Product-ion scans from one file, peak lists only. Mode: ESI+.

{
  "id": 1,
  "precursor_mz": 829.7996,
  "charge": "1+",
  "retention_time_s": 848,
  "peak_list": [[71.086, 46], [95.086, 63], [225.222, 79], [272.296, 67], [523.472, 412], [570.547, 999]]
}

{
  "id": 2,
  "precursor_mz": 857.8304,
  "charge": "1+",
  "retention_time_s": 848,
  "peak_list": [[69.888, 755], [244.898, 999], [395.811, 921], [551.402, 906], [731.633, 914]]
}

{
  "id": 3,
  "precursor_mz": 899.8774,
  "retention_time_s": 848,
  "peak_list": [[83.085, 21], [88.112, 999], [95.086, 27], [339.290, 25], [576.505, 35], [578.525, 24], [602.530, 20]]
}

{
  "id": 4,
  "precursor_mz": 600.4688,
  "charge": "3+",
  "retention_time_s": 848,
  "peak_list": [[133.086, 270], [177.112, 150], [284.891, 38], [386.838, 344], [404.848, 999], [415.255, 536], [600.473, 138], [658.255, 36], [1288.020, 35], [1305.774, 36]]
}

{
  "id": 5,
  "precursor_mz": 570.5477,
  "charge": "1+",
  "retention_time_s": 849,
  "peak_list": [[57.070, 106], [67.054, 66], [71.086, 67], [81.070, 112], [83.086, 67], [95.086, 69], [121.101, 85], [133.086, 83], [225.221, 78], [570.548, 999]]
}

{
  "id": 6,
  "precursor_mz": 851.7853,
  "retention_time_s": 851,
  "peak_list": [[59.061, 116], [96.061, 118], [103.063, 122], [366.818, 138], [550.489, 586], [551.495, 999], [552.496, 460], [577.394, 159], [578.517, 162], [579.526, 244]]
}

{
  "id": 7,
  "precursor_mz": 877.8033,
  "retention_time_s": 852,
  "peak_list": [[132.933, 170], [275.210, 191], [577.509, 999], [578.513, 714], [619.657, 187], [766.380, 178]]
}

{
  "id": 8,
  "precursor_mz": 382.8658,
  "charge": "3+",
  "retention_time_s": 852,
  "peak_list": [[142.948, 100], [164.930, 647], [244.896, 64], [262.907, 180], [266.878, 435], [284.889, 999], [346.846, 37], [364.857, 50], [382.866, 31]]
}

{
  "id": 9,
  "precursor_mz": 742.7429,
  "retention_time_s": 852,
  "peak_list": [[73.105, 75], [198.029, 85], [426.829, 145], [510.767, 361], [528.777, 999], [546.787, 668], [632.557, 79], [641.043, 76], [656.708, 87], [674.029, 91]]
}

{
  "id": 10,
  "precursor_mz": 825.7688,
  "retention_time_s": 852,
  "peak_list": [[61.907, 505], [74.006, 505], [114.979, 544], [310.993, 680], [473.244, 632], [525.478, 928], [551.496, 999], [580.523, 771], [748.995, 690]]
}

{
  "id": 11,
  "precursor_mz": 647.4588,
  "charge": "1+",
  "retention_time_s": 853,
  "peak_list": [[132.023, 29], [441.293, 39], [472.387, 33], [647.459, 999]]
}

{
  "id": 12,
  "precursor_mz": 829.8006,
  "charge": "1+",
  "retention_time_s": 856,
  "peak_list": [[83.089, 141], [109.005, 146], [143.977, 153], [165.791, 157], [488.770, 200], [499.509, 177], [522.212, 168], [523.470, 283], [570.547, 999]]
}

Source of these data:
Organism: Homo sapiens
MS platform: Thermo Q Exactive Orbitrap
Preparation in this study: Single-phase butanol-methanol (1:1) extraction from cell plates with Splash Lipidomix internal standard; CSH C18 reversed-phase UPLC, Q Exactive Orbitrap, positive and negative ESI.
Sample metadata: material: LNCaP AI cells; extract: butanol-methanol (1:1); method: positive polarity, reversed-phase C18; strain: LNCaP AI; chromatography: Reversed phase; Acquity CSH C18 (100 x 2.1mm, 1.7um)
Data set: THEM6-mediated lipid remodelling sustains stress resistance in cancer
